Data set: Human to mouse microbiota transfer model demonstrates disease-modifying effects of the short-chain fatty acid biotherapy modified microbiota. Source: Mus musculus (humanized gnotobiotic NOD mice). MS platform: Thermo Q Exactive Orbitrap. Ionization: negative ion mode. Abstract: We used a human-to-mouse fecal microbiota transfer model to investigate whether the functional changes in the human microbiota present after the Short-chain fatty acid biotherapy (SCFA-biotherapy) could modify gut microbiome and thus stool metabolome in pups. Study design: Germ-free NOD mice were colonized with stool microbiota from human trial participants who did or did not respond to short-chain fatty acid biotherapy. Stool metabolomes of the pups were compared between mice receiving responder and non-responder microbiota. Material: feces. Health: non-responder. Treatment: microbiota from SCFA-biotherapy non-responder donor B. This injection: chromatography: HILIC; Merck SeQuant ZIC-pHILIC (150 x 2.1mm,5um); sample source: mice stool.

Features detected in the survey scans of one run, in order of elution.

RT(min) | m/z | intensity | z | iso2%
5.57 | 222.0770 | 3.1e5 | - | -
5.57 | 279.0516 | 2.9e5 | - | -
5.57 | 224.0562 | 2.7e5 | - | -
5.58 | 215.1035 | 4.3e5 | - | -
5.58 | 396.1012 | 2.5e5 | - | -
5.60 | 198.0770 | 7.1e5 | - | -
5.60 | 125.8997 | 5.2e5 | - | -
5.60 | 191.0564 | 4.0e5 | - | -
5.60 | 328.1520 | 3.5e5 | - | -
5.60 | 268.0329 | 3.5e5 | - | -
5.60 | 299.0742 | 3.4e5 | - | -
5.60 | 270.0485 | 3.3e5 | - | -
5.60 | 219.1236 | 2.8e5 | - | -
5.60 | 141.0556 | 2.7e5 | - | -
5.60 | 379.1020 | 2.5e5 | - | -
5.61 | 123.9019 | 7.9e5 | - | -
5.61 | 158.0821 | 6.3e5 | - | -
5.61 | 329.1825 | 5.7e5 | - | -
5.61 | 207.1027 | 5.4e5 | - | -
5.61 | 380.0984 | 4.0e5 | - | -
5.64 | 133.0581 | 4.5e5 | - | -
5.66 | 285.0978 | 2.9e5 | - | -
5.66 | 234.0772 | 2.7e5 | - | -
5.67 | 597.1452 | 9.4e5 | - | -
5.67 | 245.1141 | 3.5e5 | - | -
5.67 | 339.1075 | 2.7e5 | - | -
5.67 | 207.0666 | 2.7e5 | - | -
5.69 | 267.1234 | 1.8e6 | - | -
5.69 | 143.0712 | 8.7e5 | - | -
5.69 | 241.1080 | 6.2e5 | - | -
5.69 | 355.1024 | 3.3e5 | - | -
5.69 | 250.1079 | 3.0e5 | - | -
5.69 | 194.0457 | 2.6e5 | - | -
5.69 | 313.0924 | 2.5e5 | - | -
5.70 | 190.0542 | 1.7e6 | - | -
5.70 | 383.0436 | 5.1e5 | - | -
5.70 | 307.0717 | 4.4e5 | - | -
5.72 | 170.0821 | 3.3e5 | - | -
5.72 | 121.0581 | 2.6e5 | - | -
5.73 | 298.5710 | 3.6e5 | - | -
